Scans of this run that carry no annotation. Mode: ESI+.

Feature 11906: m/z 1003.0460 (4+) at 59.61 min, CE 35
(945.428 138)
(1835.314 173)
(1872.705 131)
(1881.014 999)
(1933.527 480)
(1944.252 148)
(1955.501 151)
(1958.985 613)
(1961.868 288)
(1965.348 156)
(1969.310 284)
(1972.917 157)
(1981.323 539)
(1982.101 255)
(1989.911 296)
(1992.881 202)
(1994.307 432)
(1995.390 313)

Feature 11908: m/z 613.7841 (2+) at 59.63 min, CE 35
(321.996 233)
(392.779 49)
(403.176 77)
(421.064 501)
(492.129 999)
(531.309 158)
(570.298 157)
(641.485 46)
(735.415 947)
(736.400 177)
(740.580 45)
(806.395 829)
(807.491 199)
(905.411 215)
(906.501 49)
(962.370 100)
(1061.279 955)
(1062.411 220)

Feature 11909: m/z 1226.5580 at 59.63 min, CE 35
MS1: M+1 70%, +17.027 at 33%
(389.952 81)
(392.680 81)
(802.230 239)
(869.604 153)
(1079.145 322)
(1095.805 999)
(1199.264 458)
(1208.553 161)

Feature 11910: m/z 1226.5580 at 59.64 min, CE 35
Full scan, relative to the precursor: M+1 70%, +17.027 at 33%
(491.509 664)
(570.508 350)
(616.159 401)
(735.390 977)
(742.489 577)
(914.534 525)
(1009.145 473)
(1035.983 359)
(1052.700 364)
(1054.122 398)
(1058.804 374)
(1061.403 999)
(1069.958 500)
(1079.685 259)
(1199.299 373)
(1202.072 984)
(1208.848 620)
(1210.181 922)

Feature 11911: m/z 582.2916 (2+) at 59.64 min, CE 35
(358.130 206)
(429.084 479)
(491.412 111)
(499.531 69)
(570.320 70)
(673.244 179)
(735.467 999)
(806.387 300)
(899.356 252)
(997.901 182)
(998.506 569)

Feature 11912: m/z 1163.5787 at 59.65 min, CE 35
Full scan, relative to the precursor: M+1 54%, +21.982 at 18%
(438.373 440)
(447.821 846)
(542.213 421)
(587.212 332)
(637.626 313)
(725.229 478)
(760.449 737)
(780.722 228)
(867.673 185)
(952.985 558)
(988.789 525)
(998.663 999)
(1016.013 504)
(1049.424 418)
(1086.708 184)
(1091.670 216)
(1120.055 864)
(1146.897 216)

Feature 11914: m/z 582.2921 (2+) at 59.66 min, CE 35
(358.137 162)
(429.094 593)
(491.297 117)
(499.750 64)
(570.363 77)
(673.299 154)
(717.576 51)
(735.501 999)
(806.435 325)
(899.328 251)
(998.453 712)

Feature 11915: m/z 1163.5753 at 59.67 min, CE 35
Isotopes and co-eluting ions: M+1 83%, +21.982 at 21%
(382.268 270)
(535.932 220)
(542.681 264)
(660.652 452)
(713.409 214)
(724.099 569)
(768.117 375)
(788.505 324)
(970.839 212)
(997.511 500)
(998.487 784)
(1030.849 242)
(1076.719 312)
(1082.993 292)
(1109.965 999)
(1118.066 605)
(1120.033 383)
(1135.467 544)

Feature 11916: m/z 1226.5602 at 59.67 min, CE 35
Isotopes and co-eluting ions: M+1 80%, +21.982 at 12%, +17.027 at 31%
(492.347 259)
(734.428 271)
(735.351 710)
(749.503 397)
(755.569 255)
(806.660 373)
(900.409 668)
(962.502 479)
(972.722 225)
(1043.268 296)
(1053.506 664)
(1060.932 297)
(1072.480 183)
(1137.807 439)
(1142.368 277)
(1191.453 184)
(1202.372 351)
(1205.368 999)

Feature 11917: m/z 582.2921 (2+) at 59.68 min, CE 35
(265.178 47)
(329.972 43)
(358.019 207)
(400.639 41)
(429.121 685)
(430.258 107)
(491.263 172)
(499.821 95)
(570.377 69)
(673.337 187)
(674.353 46)
(735.411 999)
(736.484 269)
(806.424 327)
(807.473 123)
(899.389 159)
(998.327 644)
(999.458 203)

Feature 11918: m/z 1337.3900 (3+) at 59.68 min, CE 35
(1287.026 88)
(1384.018 65)
(1846.723 145)
(1876.621 170)
(1890.699 130)
(1896.236 219)
(1900.496 303)
(1902.530 61)
(1905.742 167)
(1927.840 64)
(1948.432 115)
(1968.304 437)
(1970.016 999)
(1977.457 443)
(1978.463 106)
(1989.204 80)
(1994.014 81)
(1994.747 119)

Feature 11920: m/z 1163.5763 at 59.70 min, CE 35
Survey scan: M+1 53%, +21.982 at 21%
(393.894 247)
(491.407 161)
(570.424 168)
(864.514 156)
(885.458 167)
(952.217 999)
(981.750 355)
(998.258 531)
(998.992 133)
(1031.443 332)
(1104.741 528)
(1119.228 378)

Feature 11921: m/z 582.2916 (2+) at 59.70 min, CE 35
(265.187 57)
(358.042 227)
(401.156 47)
(429.105 649)
(430.085 93)
(491.261 126)
(499.726 66)
(500.414 46)
(570.283 131)
(673.210 191)
(717.490 77)
(735.413 999)
(736.395 292)
(806.451 348)
(807.569 73)
(899.370 207)
(998.338 703)
(999.349 218)

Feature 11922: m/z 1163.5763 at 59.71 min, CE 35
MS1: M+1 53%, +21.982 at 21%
(491.205 135)
(570.251 89)
(673.220 118)
(735.471 999)
(806.481 120)
(899.301 181)
(926.287 50)
(998.376 521)
(1016.559 62)

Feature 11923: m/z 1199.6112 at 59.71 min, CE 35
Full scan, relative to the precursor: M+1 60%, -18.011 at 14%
(491.392 221)
(570.347 133)
(638.357 58)
(709.312 253)
(735.401 999)
(790.401 41)
(806.361 159)
(935.403 114)
(1016.536 50)
(1034.597 638)
(1181.697 60)

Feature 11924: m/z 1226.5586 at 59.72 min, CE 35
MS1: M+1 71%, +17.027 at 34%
(449.043 214)
(471.425 171)
(558.074 354)
(666.816 146)
(719.635 234)
(735.649 999)
(888.365 280)
(923.523 129)
(997.589 260)
(1008.411 270)
(1038.950 197)
(1052.621 134)
(1053.658 899)
(1061.512 303)
(1112.817 233)
(1161.146 341)
(1178.336 399)
(1183.699 310)

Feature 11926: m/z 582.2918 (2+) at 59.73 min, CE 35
(358.054 202)
(400.952 50)
(429.135 629)
(430.198 88)
(491.286 161)
(499.933 82)
(570.289 88)
(673.156 173)
(674.312 41)
(735.417 999)
(736.470 243)
(806.406 301)
(807.599 132)
(899.201 161)
(900.345 86)
(998.308 675)
(999.295 319)

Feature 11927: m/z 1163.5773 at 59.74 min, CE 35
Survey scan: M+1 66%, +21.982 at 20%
(491.256 96)
(570.371 80)
(735.493 999)
(806.584 184)
(899.367 185)
(998.472 414)

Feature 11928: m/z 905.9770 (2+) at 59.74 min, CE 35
(409.370 56)
(492.448 130)
(508.195 238)
(607.394 819)
(622.217 101)
(717.600 67)
(735.318 352)
(736.456 597)
(741.369 130)
(823.446 207)
(863.471 61)
(991.796 55)
(1039.409 92)
(1065.854 109)
(1204.528 999)
(1254.690 58)
(1303.688 86)
(1771.312 53)

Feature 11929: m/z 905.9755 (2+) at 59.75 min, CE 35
(472.114 63)
(491.369 147)
(508.459 61)
(607.264 261)
(735.367 999)
(736.295 54)
(740.391 317)
(823.135 162)
(918.345 65)
(953.340 50)
(1004.804 50)
(1056.514 53)
(1075.042 137)
(1204.744 336)
(1341.973 57)
(1664.579 54)
(1688.035 165)
(1798.893 112)

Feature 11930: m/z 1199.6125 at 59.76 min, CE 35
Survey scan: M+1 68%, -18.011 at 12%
(471.317 51)
(491.277 258)
(562.250 41)
(570.338 198)
(641.492 47)
(681.389 58)
(709.443 299)
(735.439 999)
(788.716 52)
(806.475 226)
(905.453 45)
(917.468 55)
(935.495 138)
(1006.563 46)
(1016.543 41)
(1034.583 751)

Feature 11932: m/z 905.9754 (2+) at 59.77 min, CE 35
(491.318 91)
(508.377 228)
(583.387 51)
(607.302 632)
(622.347 62)
(735.357 448)
(736.370 336)
(740.423 106)
(741.620 76)
(758.266 90)
(823.378 104)
(1019.271 89)
(1039.488 132)
(1189.452 107)
(1204.707 999)
(1303.651 87)
(1514.677 133)
(1811.912 126)

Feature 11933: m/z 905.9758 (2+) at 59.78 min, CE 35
(491.218 162)
(607.281 138)
(735.484 999)
(740.656 112)
(758.426 45)
(863.469 125)
(872.092 163)
(888.617 48)
(1039.776 45)
(1204.422 62)
(1205.035 46)
(1513.839 55)
(1805.048 99)

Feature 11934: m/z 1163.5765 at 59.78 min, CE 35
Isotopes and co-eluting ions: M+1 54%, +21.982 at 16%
(491.370 156)
(570.070 104)
(673.133 151)
(735.385 999)
(806.461 245)
(899.248 210)
(998.387 487)
(1044.991 41)
(1076.017 76)
(1145.573 66)

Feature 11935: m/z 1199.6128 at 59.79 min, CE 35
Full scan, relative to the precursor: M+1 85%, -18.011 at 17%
(491.283 266)
(570.321 125)
(638.510 53)
(641.571 63)
(681.382 64)
(691.434 43)
(709.385 386)
(735.475 999)
(790.353 74)
(806.345 216)
(905.307 49)
(917.629 49)
(935.462 196)
(963.537 51)
(1006.490 74)
(1016.471 65)
(1034.453 765)
(1181.593 77)

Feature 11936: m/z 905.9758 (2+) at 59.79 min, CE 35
(410.345 54)
(508.182 194)
(509.095 54)
(607.289 652)
(608.299 403)
(622.428 50)
(736.537 113)
(823.845 296)
(1039.632 160)
(1040.574 100)
(1065.771 57)
(1190.619 59)
(1204.618 460)
(1205.688 999)
(1303.731 62)
(1304.733 80)
(1515.678 118)
(1741.375 122)

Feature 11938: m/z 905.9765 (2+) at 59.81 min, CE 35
(491.137 54)
(508.228 231)
(583.464 51)
(607.366 573)
(622.423 75)
(735.472 243)
(736.534 347)
(740.522 158)
(741.430 101)
(823.336 125)
(1039.637 124)
(1057.627 48)
(1111.886 46)
(1204.623 999)
(1514.712 68)
(1793.976 52)
(1798.448 53)

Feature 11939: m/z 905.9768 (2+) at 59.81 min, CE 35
(491.368 79)
(605.546 97)
(607.233 464)
(715.570 145)
(735.376 999)
(736.409 147)
(740.397 253)
(764.369 65)
(816.519 71)
(819.437 269)
(823.499 199)
(834.093 69)
(862.342 59)
(888.418 179)
(1204.654 552)
(1514.595 134)
(1688.491 156)
(1780.255 112)

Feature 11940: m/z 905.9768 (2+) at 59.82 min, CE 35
(409.022 83)
(508.176 166)
(509.310 174)
(607.257 742)
(608.403 322)
(622.534 110)
(735.597 68)
(736.479 151)
(741.182 118)
(823.095 72)
(823.933 89)
(1040.572 139)
(1051.072 71)
(1204.673 768)
(1205.719 999)
(1304.726 92)
(1514.587 114)
(1515.580 189)

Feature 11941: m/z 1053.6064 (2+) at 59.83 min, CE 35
(735.303 159)
(736.369 452)
(807.431 172)
(888.432 155)
(938.498 256)
(955.326 201)
(995.013 332)
(1151.740 200)
(1208.267 134)
(1264.870 152)
(1364.766 184)
(1665.838 264)
(1922.496 453)
(1945.240 294)
(1950.459 999)
(1962.005 136)
(1963.894 182)
(1984.301 305)

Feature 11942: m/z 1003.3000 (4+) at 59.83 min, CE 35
(1870.927 155)
(1884.785 101)
(1935.959 42)
(1943.907 54)
(1944.972 122)
(1964.779 74)
(1983.956 999)
(1989.749 996)
(1991.768 122)
(1992.523 106)
(1993.405 427)
(1997.406 47)

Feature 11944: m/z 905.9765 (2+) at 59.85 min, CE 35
(508.187 293)
(509.426 86)
(607.239 804)
(608.305 179)
(736.151 219)
(741.546 59)
(823.980 109)
(1039.561 60)
(1040.507 128)
(1190.162 52)
(1204.616 522)
(1205.719 999)
(1303.695 59)
(1304.555 93)
(1403.785 57)
(1514.455 85)
(1515.466 81)
(1785.741 152)

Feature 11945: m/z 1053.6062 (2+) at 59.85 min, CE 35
(735.388 191)
(736.430 554)
(807.294 173)
(888.352 343)
(898.712 93)
(938.487 125)
(955.355 147)
(994.964 158)
(1151.813 146)
(1364.773 202)
(1666.138 172)
(1939.546 205)
(1954.123 100)
(1961.240 999)
(1965.832 111)
(1968.226 149)
(1978.431 198)
(1996.210 405)

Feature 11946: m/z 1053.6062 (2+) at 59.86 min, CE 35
(491.334 223)
(492.261 83)
(570.243 79)
(735.450 291)
(736.405 459)
(807.490 114)
(887.619 77)
(888.506 199)
(1892.403 149)
(1914.520 183)
(1928.199 110)
(1944.949 631)
(1964.188 142)
(1967.650 152)
(1975.038 999)
(1978.719 237)
(1995.858 758)
(1997.978 81)

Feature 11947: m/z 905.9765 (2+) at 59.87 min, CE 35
(508.371 132)
(509.198 182)
(607.271 800)
(608.242 396)
(609.293 190)
(824.390 329)
(1032.712 63)
(1041.837 75)
(1098.417 71)
(1140.824 72)
(1204.837 158)
(1205.768 710)
(1206.701 999)
(1304.759 124)
(1305.610 62)
(1516.672 176)
(1782.178 147)
(1799.900 213)

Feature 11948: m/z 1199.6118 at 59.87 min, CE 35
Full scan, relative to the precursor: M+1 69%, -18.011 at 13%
(420.699 88)
(425.334 73)
(491.346 346)
(570.203 76)
(673.968 84)
(691.108 69)
(709.552 421)
(735.302 999)
(736.469 328)
(806.378 244)
(807.326 100)
(864.477 68)
(935.314 162)
(936.673 394)
(1034.531 644)
(1035.582 217)
(1181.772 118)
(1182.401 78)

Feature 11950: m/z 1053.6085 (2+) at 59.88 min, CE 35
(735.488 406)
(736.365 778)
(742.353 182)
(807.319 250)
(888.515 380)
(898.647 151)
(938.516 152)
(955.350 159)
(995.009 301)
(1151.660 294)
(1208.412 151)
(1364.751 268)
(1666.021 280)
(1885.114 218)
(1958.595 909)
(1966.484 999)
(1978.483 158)
(1994.438 170)

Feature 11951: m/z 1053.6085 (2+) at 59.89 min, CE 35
(888.410 131)
(1028.652 69)
(1901.099 445)
(1918.341 158)
(1927.146 235)
(1931.000 999)
(1932.443 111)
(1939.117 121)
(1948.429 177)
(1950.234 243)
(1952.953 108)
(1972.069 112)
(1973.967 253)
(1975.368 145)
(1989.934 594)
(1991.730 92)
(1992.498 62)
(1993.857 284)

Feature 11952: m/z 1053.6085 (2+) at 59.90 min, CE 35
(737.364 78)
(742.389 83)
(939.001 263)
(956.409 86)
(995.495 186)
(1151.749 93)
(1365.981 116)
(1666.931 155)
(1936.402 85)
(1944.252 218)
(1956.407 82)
(1957.349 181)
(1961.629 111)
(1972.431 999)
(1982.653 383)
(1985.906 230)
(1997.705 102)
(1998.826 424)

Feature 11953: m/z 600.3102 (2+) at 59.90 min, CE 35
(264.945 59)
(309.294 52)
(339.893 54)
(394.104 118)
(455.413 61)
(465.143 601)
(468.832 42)
(491.466 303)
(517.723 78)
(563.887 44)
(638.574 81)
(709.315 847)
(735.460 999)
(736.348 70)
(806.458 236)
(815.340 78)
(935.335 140)
(1034.475 663)

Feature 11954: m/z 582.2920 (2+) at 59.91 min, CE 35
(358.009 187)
(429.087 654)
(430.247 210)
(491.335 143)
(492.371 67)
(499.969 92)
(673.221 192)
(674.291 105)
(735.378 999)
(736.368 505)
(737.299 94)
(806.378 348)
(807.481 126)
(899.187 152)
(900.270 89)
(998.350 405)
(999.358 393)
(1000.379 87)

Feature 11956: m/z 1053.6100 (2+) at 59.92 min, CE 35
(571.459 224)
(735.420 702)
(736.407 954)
(788.649 164)
(806.508 303)
(807.537 192)
(887.504 245)
(888.514 671)
(1874.697 165)
(1910.193 483)
(1919.673 262)
(1924.183 834)
(1957.631 256)
(1965.348 393)
(1985.757 999)
(1990.506 300)
(1993.850 362)
(1995.069 147)

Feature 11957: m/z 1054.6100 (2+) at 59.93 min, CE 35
(736.548 266)
(898.679 190)
(938.901 513)
(955.283 174)
(956.421 235)
(995.537 543)
(1151.787 187)
(1667.039 198)
(1870.888 222)
(1895.252 206)
(1897.764 999)
(1915.085 430)
(1957.042 328)
(1960.260 338)
(1961.632 170)
(1971.809 178)
(1980.802 173)
(1998.374 171)

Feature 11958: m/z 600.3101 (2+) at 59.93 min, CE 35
(394.154 77)
(423.314 42)
(437.288 79)
(465.227 643)
(491.336 298)
(503.819 54)
(517.568 58)
(523.760 54)
(709.315 696)
(735.529 999)
(806.358 166)
(935.353 229)
(1034.570 675)

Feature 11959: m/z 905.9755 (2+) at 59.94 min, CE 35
(508.243 509)
(535.364 162)
(607.240 999)
(608.126 546)
(609.722 263)
(737.565 227)
(749.870 226)
(895.364 199)
(1040.588 172)
(1129.467 257)
(1204.510 174)
(1205.612 658)
(1206.608 654)
(1207.814 195)
(1516.789 162)
(1786.525 241)
(1795.477 218)
(1798.673 253)

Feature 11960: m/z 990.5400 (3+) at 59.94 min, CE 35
(731.033 41)
(1890.033 374)
(1914.719 86)
(1931.385 57)
(1942.700 105)
(1953.760 40)
(1957.107 116)
(1958.489 190)
(1960.182 45)
(1964.867 91)
(1972.945 81)
(1987.548 600)
(1988.886 290)
(1990.362 999)
(1993.338 51)
(1995.010 43)
(1997.237 53)

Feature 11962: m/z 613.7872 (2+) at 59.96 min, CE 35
(321.978 231)
(403.122 65)
(421.177 460)
(491.366 166)
(492.199 499)
(530.635 59)
(531.380 97)
(541.863 89)
(555.978 113)
(570.386 102)
(595.338 54)
(641.345 80)
(735.400 904)
(806.451 999)
(905.399 188)
(962.120 105)
(1043.419 60)
(1061.314 919)

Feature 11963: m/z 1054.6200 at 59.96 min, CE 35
(735.603 157)
(736.401 146)
(737.455 273)
(742.521 175)
(808.327 188)
(833.806 112)
(842.381 225)
(889.558 108)
(898.610 381)
(899.566 168)
(929.709 118)
(938.802 639)
(955.309 293)
(956.355 222)
(995.538 999)
(996.335 225)
(1012.136 119)
(1035.788 110)

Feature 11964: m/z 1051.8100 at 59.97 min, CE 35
(608.123 116)
(624.392 62)
(635.936 53)
(772.879 151)
(778.720 78)
(780.396 72)
(809.773 134)
(819.143 442)
(836.892 137)
(850.313 999)
(888.758 306)
(910.963 335)
(976.972 60)
(981.878 71)
(983.890 231)
(984.845 60)
(1033.625 140)

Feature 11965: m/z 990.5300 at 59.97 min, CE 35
(441.430 194)
(517.975 114)
(625.304 206)
(711.947 156)
(731.241 481)
(742.142 396)
(783.688 59)
(785.374 309)
(901.810 607)
(909.911 368)
(912.624 999)
(913.412 78)
(946.705 207)
(951.342 462)
(972.000 110)

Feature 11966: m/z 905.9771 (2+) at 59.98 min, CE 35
(409.263 124)
(507.967 116)
(607.264 999)
(608.392 688)
(609.366 195)
(736.682 153)
(737.545 113)
(742.499 143)
(815.465 115)
(826.938 120)
(1040.471 136)
(1204.777 202)
(1205.941 608)
(1206.745 924)
(1343.260 140)
(1515.923 148)
(1695.508 106)
(1751.262 564)

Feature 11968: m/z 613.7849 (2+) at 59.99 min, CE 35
(293.941 73)
(322.109 307)
(421.235 386)
(471.184 96)
(491.543 198)
(492.183 525)
(530.686 120)
(542.072 105)
(570.421 216)
(596.383 93)
(599.468 91)
(735.408 997)
(736.511 70)
(806.458 980)
(905.407 101)
(962.493 151)
(1060.856 168)
(1061.488 999)

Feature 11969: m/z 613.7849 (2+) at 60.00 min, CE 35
(294.017 51)
(322.001 145)
(403.131 75)
(421.053 521)
(491.526 61)
(492.172 856)
(531.373 234)
(570.448 98)
(641.429 57)
(735.410 991)
(736.467 165)
(806.434 999)
(807.455 238)
(905.427 198)
(906.437 70)
(1043.331 77)
(1061.301 922)
(1062.316 207)

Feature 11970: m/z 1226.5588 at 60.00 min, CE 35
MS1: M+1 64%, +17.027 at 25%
(602.715 174)
(688.255 128)
(729.465 264)
(735.555 148)
(757.763 83)
(798.504 999)
(896.528 119)
(975.482 390)
(1046.259 340)
(1052.755 490)
(1080.778 555)
(1120.703 236)
(1124.701 182)
(1131.392 237)
(1154.550 128)
(1163.767 681)
(1207.788 308)
(1208.557 255)

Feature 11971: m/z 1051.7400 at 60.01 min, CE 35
(453.317 150)
(463.168 189)
(479.234 181)
(682.788 103)
(748.238 197)
(780.033 217)
(803.802 121)
(825.257 226)
(828.938 488)
(876.473 126)
(892.669 377)
(920.282 130)
(952.776 156)
(982.153 239)
(1002.802 779)
(1005.228 112)
(1007.528 175)
(1023.527 999)

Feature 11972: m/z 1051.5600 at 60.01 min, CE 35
(614.201 589)
(742.308 664)
(798.183 351)
(859.017 273)
(863.866 565)
(868.352 999)
(888.602 897)
(920.160 92)
(1008.475 817)
(1036.685 868)
(1037.355 156)

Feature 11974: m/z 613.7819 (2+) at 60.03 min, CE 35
(322.060 163)
(392.726 129)
(403.105 101)
(421.025 368)
(471.372 149)
(473.977 89)
(491.632 254)
(492.281 673)
(522.319 116)
(531.376 176)
(551.993 88)
(638.551 86)
(735.409 944)
(806.479 928)
(905.432 375)
(962.034 172)
(1043.346 132)
(1061.282 999)

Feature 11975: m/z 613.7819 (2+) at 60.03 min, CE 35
(294.184 102)
(322.090 202)
(403.074 83)
(421.148 408)
(492.083 827)
(493.238 128)
(531.268 141)
(570.379 86)
(641.546 76)
(717.399 74)
(735.394 932)
(736.517 177)
(806.409 999)
(807.506 264)
(905.548 211)
(906.641 113)
(1061.293 924)
(1062.318 282)

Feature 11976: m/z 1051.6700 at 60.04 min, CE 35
(386.260 150)
(453.043 371)
(596.785 104)
(657.769 103)
(671.588 78)
(711.465 125)
(719.516 195)
(732.553 129)
(778.769 59)
(887.518 98)
(928.788 999)
(980.673 161)
(1002.657 373)
(1007.182 116)
(1023.936 194)
(1033.892 93)

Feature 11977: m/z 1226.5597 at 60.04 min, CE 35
(544.305 172)
(570.310 129)
(603.568 187)
(786.111 89)
(806.451 109)
(1047.493 177)
(1052.550 999)
(1061.234 95)
(1072.714 211)
(1084.102 315)
(1098.164 201)
(1183.118 157)
(1186.596 124)
(1187.483 353)
(1201.277 168)
(1203.694 391)
(1205.254 342)
(1207.952 157)

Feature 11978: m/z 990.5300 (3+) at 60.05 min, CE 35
(1016.559 41)
(1081.775 43)
(1976.393 999)
(1982.938 385)
(1989.529 42)
(1991.628 260)
(1995.311 734)

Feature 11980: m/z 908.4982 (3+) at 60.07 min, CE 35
(846.753 275)
(1032.791 247)
(1763.316 75)
(1827.407 55)
(1871.355 799)
(1884.771 999)
(1910.494 78)
(1934.083 62)
(1953.299 210)
(1979.498 103)
(1982.564 85)
(1985.800 76)
(1986.641 178)

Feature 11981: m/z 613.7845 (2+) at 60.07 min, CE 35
(322.032 228)
(392.996 61)
(421.198 495)
(422.198 79)
(491.548 195)
(492.201 921)
(493.199 62)
(531.293 270)
(570.386 122)
(717.448 62)
(735.397 990)
(736.443 322)
(806.398 993)
(807.452 222)
(905.358 236)
(962.333 65)
(1061.357 999)
(1062.423 216)

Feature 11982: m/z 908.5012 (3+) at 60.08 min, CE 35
(583.506 71)
(838.205 106)
(846.635 999)
(875.481 43)
(1032.549 570)
(1033.642 165)
(1039.412 44)
(1109.900 108)
(1127.437 49)
(1639.595 61)
(1946.278 86)
(1965.448 58)
(1966.322 85)
(1978.658 51)
(1979.964 131)
(1986.331 542)
(1995.236 48)
(1998.129 78)

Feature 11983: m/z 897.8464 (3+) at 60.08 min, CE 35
(858.979 209)
(1231.263 126)
(1837.574 138)
(1862.192 318)
(1900.339 611)
(1919.864 378)
(1937.821 254)
(1939.237 129)
(1942.432 115)
(1945.563 69)
(1969.377 73)
(1971.183 78)
(1971.867 298)
(1974.366 69)
(1976.118 81)
(1986.619 415)
(1989.157 96)
(1993.091 999)

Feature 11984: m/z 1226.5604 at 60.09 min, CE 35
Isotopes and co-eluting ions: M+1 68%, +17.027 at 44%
(411.127 130)
(721.886 253)
(735.780 78)
(784.305 198)
(809.837 630)
(853.305 338)
(924.291 236)
(967.110 124)
(1035.618 290)
(1079.403 179)
(1119.630 350)
(1139.421 999)
(1187.043 512)
(1194.636 176)
(1199.899 177)
(1209.028 345)

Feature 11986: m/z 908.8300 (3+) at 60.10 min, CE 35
(583.421 87)
(846.576 808)
(875.323 186)
(881.005 108)
(933.575 96)
(1032.545 706)
(1109.563 165)
(1239.772 119)
(1894.821 196)
(1913.031 176)
(1958.720 149)
(1967.583 201)
(1972.806 999)
(1975.525 164)
(1986.164 105)
(1990.483 412)
(1994.632 823)
(1996.546 508)

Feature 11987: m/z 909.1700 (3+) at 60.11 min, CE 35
(583.393 165)
(743.923 119)
(838.034 161)
(846.458 977)
(847.089 782)
(896.151 168)
(1032.604 999)
(1033.570 285)
(1109.509 199)
(1833.260 151)
(1908.852 190)
(1941.748 150)
(1944.146 131)
(1957.930 481)
(1965.943 128)
(1969.766 189)
(1972.981 968)
(1989.324 214)

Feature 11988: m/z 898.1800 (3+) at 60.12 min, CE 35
(858.829 192)
(881.662 95)
(941.169 81)
(1126.345 46)
(1231.119 140)
(1889.343 61)
(1895.396 75)
(1912.698 66)
(1921.948 156)
(1930.985 61)
(1934.256 210)
(1964.777 422)
(1968.075 97)
(1971.873 729)
(1985.143 507)
(1988.616 207)
(1997.064 999)
(1997.870 229)

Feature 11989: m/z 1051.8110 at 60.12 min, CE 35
(412.406 101)
(439.122 222)
(561.614 178)
(592.564 276)
(647.555 166)
(856.551 233)
(871.313 192)
(919.997 373)
(945.452 420)
(962.272 277)
(975.907 101)
(981.142 210)
(992.808 365)
(1026.851 999)
(1033.247 302)
(1035.538 921)

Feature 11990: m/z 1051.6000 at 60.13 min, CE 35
(530.148 105)
(852.271 120)
(898.805 186)
(900.220 152)
(916.365 224)
(926.572 253)
(937.024 323)
(946.305 696)
(957.631 999)
(963.914 773)
(973.620 245)
(1006.677 361)
(1010.209 422)
(1013.012 105)
(1015.136 381)
(1024.326 468)
(1028.949 601)
(1041.405 186)

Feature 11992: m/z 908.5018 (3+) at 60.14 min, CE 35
(583.506 86)
(846.550 999)
(896.060 143)
(933.593 100)
(1032.683 831)
(1033.603 79)
(1039.530 133)
(1070.909 89)
(1073.539 83)
(1109.479 160)
(1702.463 83)
(1817.015 88)
(1902.708 280)
(1978.898 231)
(1980.908 74)
(1992.357 422)
(1993.365 159)
(1994.312 103)

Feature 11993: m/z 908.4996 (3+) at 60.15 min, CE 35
(583.466 72)
(838.005 65)
(846.686 999)
(875.330 157)
(896.062 137)
(933.511 89)
(1032.637 633)
(1033.793 105)
(1109.057 59)
(1109.788 69)
(1221.507 73)
(1239.709 71)
(1895.497 97)
(1941.229 72)
(1962.108 146)
(1978.614 259)
(1993.346 122)
(1999.097 58)

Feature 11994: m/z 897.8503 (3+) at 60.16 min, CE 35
(698.566 60)
(714.502 50)
(811.281 53)
(821.014 44)
(858.880 200)
(881.533 50)
(882.866 51)
(941.178 55)
(974.199 65)
(1126.070 63)
(1231.042 122)
(1949.361 75)
(1968.037 126)
(1968.746 52)
(1977.864 623)
(1979.206 176)
(1992.075 999)
(1994.098 318)

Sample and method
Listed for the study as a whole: food metagenome, blank sample
Acquired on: LTQ-FT (Thermo Fisher Scientific)
This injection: organism: food metagenome; food: Cheeses (processed)
Title: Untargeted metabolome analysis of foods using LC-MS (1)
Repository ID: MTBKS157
